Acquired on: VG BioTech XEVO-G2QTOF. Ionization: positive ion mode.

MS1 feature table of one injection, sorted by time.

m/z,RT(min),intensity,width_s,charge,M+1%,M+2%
255.235,11.10,1.6e2,5,-,-,-
419.310,11.10,1.4e2,6,-,-,-
623.278,11.11,3.0e2,3,-,-,-
102.075,11.11,1.9e2,13,-,-,-
149.018,11.11,1.4e2,3,-,-,-
284.291,11.11,1.4e2,10,-,-,-
339.269,11.11,1.2e2,7,-,-,-
365.169,11.12,2.2e2,24,-,-,-
136.022,11.12,2.1e2,19,-,-,-
392.288,11.13,1.6e2,4,-,-,-
337.213,11.13,1.3e2,5,-,-,-
345.240,11.13,1.2e2,14,-,-,-
200.164,11.14,3.0e2,15,-,-,-
254.151,11.14,2.8e2,12,-,-,-
309.227,11.14,1.3e2,18,-,-,-
139.989,11.14,1.2e2,5,-,-,-
281.246,11.15,3.7e2,9,-,-,-
142.096,11.15,2.8e2,18,-,-,-
279.093,11.15,2.4e2,11,-,-,-
251.187,11.15,2.0e2,8,-,-,-
297.239,11.15,1.8e2,5,-,-,-
207.164,11.15,1.8e2,10,-,-,-
151.095,11.15,1.7e2,6,-,-,-
335.201,11.16,3.0e2,7,-,-,-
130.161,11.16,1.5e2,11,-,-,-
189.959,11.16,1.5e2,8,-,-,-
226.173,11.16,1.4e2,8,-,-,-
158.154,11.16,1.3e2,10,-,-,-
489.307,11.16,1.2e2,5,-,-,-
146.983,11.19,3.9e2,4,-,-,-
187.124,11.19,2.8e2,15,-,-,-
351.197,11.19,2.2e2,9,-,-,-
202.186,11.19,1.5e2,6,-,-,-
198.147,11.19,1.5e2,11,-,-,-
102.069,11.19,1.2e2,11,-,-,-
100.076,11.20,3.0e2,19,-,-,-
225.173,11.20,2.8e2,10,-,-,-
561.380,11.20,2.1e2,4,-,-,-
367.184,11.20,1.9e2,5,-,-,-
102.090,11.20,1.7e2,18,-,-,-
179.066,11.20,1.1e2,5,-,-,-
245.118,11.22,2.7e2,6,-,-,-
184.983,11.22,2.5e2,4,-,-,-
200.129,11.22,2.3e2,8,-,-,-
391.288,11.22,2.2e2,7,-,-,-
100.078,11.22,2.0e2,7,-,-,-
225.164,11.23,2.4e2,11,-,-,-
103.956,11.23,1.7e2,13,-,-,-
236.148,11.23,1.5e2,5,-,-,-
565.139,11.23,1.3e2,6,-,-,-
184.133,11.24,4.0e2,5,-,-,-
181.122,11.24,1.8e2,8,-,-,-
191.957,11.24,1.6e2,15,-,-,-
123.079,11.24,1.4e2,3,-,-,-
295.228,11.25,3.0e2,11,-,-,-
86.079,11.25,1.2e2,3,-,-,-
143.122,11.26,3.7e2,4,-,-,-
111.018,11.26,3.1e2,10,-,-,-
198.151,11.26,2.2e2,6,-,-,-
231.100,11.26,1.8e2,8,-,-,-
367.189,11.26,1.6e2,7,-,-,-
207.157,11.27,2.7e2,20,-,-,-
226.176,11.27,2.6e2,5,-,-,-
200.169,11.27,2.4e2,8,-,-,-
295.232,11.27,1.2e2,9,-,-,-
184.989,11.27,1.1e2,3,-,-,-
112.086,11.28,1.7e2,7,-,-,-
297.236,11.28,1.6e2,5,-,-,-
567.167,11.28,1.3e2,8,-,-,-
200.123,11.33,1.9e2,6,-,-,-
70.064,11.33,1.5e2,8,-,-,-
234.967,11.33,1.3e2,8,-,-,-
399.200,11.33,1.3e2,5,-,-,-
70.067,11.34,2.1e2,7,-,-,-
363.162,11.34,1.5e2,7,-,-,-
202.181,11.35,3.7e2,21,-,-,-
225.170,11.35,2.6e2,5,-,-,-
236.963,11.35,2.6e2,5,-,-,-
479.310,11.35,1.4e2,7,-,-,-
299.203,11.35,1.2e2,3,-,-,-
565.146,11.36,2.7e2,27,-,-,-
170.097,11.36,2.2e2,5,-,-,-
158.118,11.36,2.0e2,9,-,-,-
129.111,11.36,1.8e2,5,-,-,-
130.164,11.36,1.6e2,5,-,-,-
254.153,11.37,3.4e2,20,-,-,-
207.164,11.37,2.4e2,7,-,-,-
367.193,11.37,2.4e2,13,-,-,-
365.153,11.37,1.9e2,8,-,-,-
381.166,11.37,1.7e2,13,-,-,-
281.250,11.37,1.6e2,5,-,-,-
335.207,11.37,1.5e2,8,-,-,-
267.265,11.37,1.4e2,5,-,-,-
631.116,11.38,2.9e2,5,-,-,-
279.090,11.38,1.6e2,13,-,-,-
525.244,11.38,1.6e2,3,-,-,-
610.186,11.39,1.8e2,7,-,-,-
646.267,11.39,1.7e2,5,-,-,-
200.134,11.39,1.3e2,6,-,-,-
142.099,11.40,3.1e2,15,-,-,-
565.157,11.40,3.0e2,3,-,-,-
349.176,11.40,2.7e2,11,-,-,-
231.101,11.40,1.8e2,4,-,-,-
413.180,11.40,1.8e2,13,-,-,-
422.302,11.42,2.7e2,6,-,-,-
234.962,11.42,1.6e2,12,-,-,-
200.164,11.42,1.5e2,10,-,-,-
189.963,11.42,1.2e2,8,-,-,-
240.162,11.46,2.2e2,11,-,-,-
354.405,11.47,3.2e2,8,-,-,-
501.838,11.47,2.6e2,8,-,-,-
198.150,11.47,2.4e2,8,-,-,-
985.655,11.47,1.8e2,9,-,-,-
631.108,11.47,1.3e2,4,-,-,-
512.302,11.48,3.4e2,13,-,-,-
479.820,11.48,3.0e2,9,-,-,-
556.333,11.48,1.4e2,3,-,-,-
436.331,11.49,2.2e2,5,-,-,-
233.076,11.49,1.9e2,4,-,-,-
200.127,11.51,3.5e2,13,-,-,-
534.312,11.51,2.5e2,6,-,-,-
295.223,11.51,1.7e2,10,-,-,-
502.342,11.51,1.5e2,3,-,-,-
523.848,11.51,1.3e2,8,-,-,-
986.648,11.51,1.3e2,7,1,51,-
512.804,11.52,2.2e2,4,-,-,-
942.640,11.52,1.6e2,4,-,-,-
854.562,11.53,3.5e2,7,1,56,-
409.270,11.53,2.6e2,4,-,-,-
225.166,11.53,1.9e2,4,-,-,-
136.021,11.53,1.8e2,4,-,-,-
832.627,11.53,1.5e2,9,-,-,-
129.063,11.53,1.3e2,14,-,-,-
700.557,11.54,3.8e2,6,-,-,-
941.624,11.54,3.6e2,11,-,-,-
231.097,11.54,3.0e2,7,-,-,-
656.527,11.54,2.7e2,7,-,-,-
942.612,11.54,2.1e2,7,1,43,-
142.095,11.54,2.0e2,12,-,-,-
898.612,11.54,1.9e2,7,1,66,-
170.096,11.54,1.8e2,6,-,-,-
381.168,11.54,1.8e2,10,-,-,-
413.174,11.54,1.3e2,6,-,-,-
200.132,11.54,1.3e2,4,-,-,-
245.118,11.56,3.8e2,5,-,-,-
612.501,11.56,3.5e2,6,-,-,-
202.185,11.56,2.3e2,8,-,-,-
832.650,11.56,2.3e2,5,-,-,-
235.136,11.56,1.6e2,5,-,-,-
545.370,11.58,4.0e2,7,-,-,-
202.177,11.58,3.3e2,7,-,-,-
349.181,11.58,3.2e2,16,-,-,-
490.300,11.58,2.5e2,7,-,-,-
678.448,11.58,2.5e2,5,-,-,-
234.962,11.58,2.4e2,7,-,-,-
468.279,11.58,1.9e2,10,-,-,-
723.482,11.58,1.9e2,5,-,-,-
59.060,11.58,1.2e2,5,-,-,-
722.497,11.60,3.5e2,9,-,-,-
568.475,11.60,2.4e2,5,-,-,-
853.538,11.61,1.7e2,5,-,-,-
591.401,11.61,1.6e2,4,-,-,-
184.985,11.61,1.4e2,6,-,-,-
788.598,11.61,1.4e2,3,-,-,-
759.406,11.61,1.2e2,5,-,-,-
351.193,11.62,2.7e2,13,-,-,-
413.289,11.62,2.4e2,4,-,-,-
678.470,11.62,2.4e2,9,-,-,-
744.586,11.62,2.0e2,10,-,-,-
524.451,11.62,1.9e2,5,-,-,-
458.333,11.62,1.7e2,7,-,-,-
590.411,11.62,3.7e2,6,-,-,-
788.616,11.62,2.4e2,6,-,-,-
502.352,11.62,2.1e2,6,-,-,-
941.594,11.62,1.5e2,2,-,-,-
507.225,11.62,1.2e2,3,-,-,-
187.131,11.63,1.3e2,10,-,-,-
501.843,11.63,1.3e2,4,-,-,-
200.128,11.64,3.3e2,4,-,-,-
568.487,11.64,2.2e2,9,-,-,-
503.346,11.64,1.8e2,7,-,-,-
225.165,11.64,1.7e2,9,-,-,-
546.388,11.64,1.7e2,6,-,-,-
547.377,11.64,1.3e2,7,-,-,-
112.088,11.64,1.3e2,3,-,-,-
502.367,11.64,1.2e2,16,-,-,-
457.335,11.65,3.5e2,3,-,-,-
86.078,11.65,1.4e2,8,-,-,-
524.445,11.65,2.1e2,3,-,-,-
810.535,11.65,1.7e2,6,-,-,-
468.274,11.65,1.3e2,5,-,-,-
721.503,11.66,3.0e2,4,-,-,-
633.430,11.66,2.7e2,7,-,-,-
189.962,11.66,1.4e2,3,-,-,-
525.211,11.67,3.2e2,3,-,-,-
367.188,11.67,3.1e2,3,-,-,-
425.163,11.67,1.4e2,1,-,-,-
102.069,11.67,1.3e2,6,-,-,-
129.111,11.68,2.2e2,5,-,-,-
420.318,11.68,1.6e2,8,-,-,-
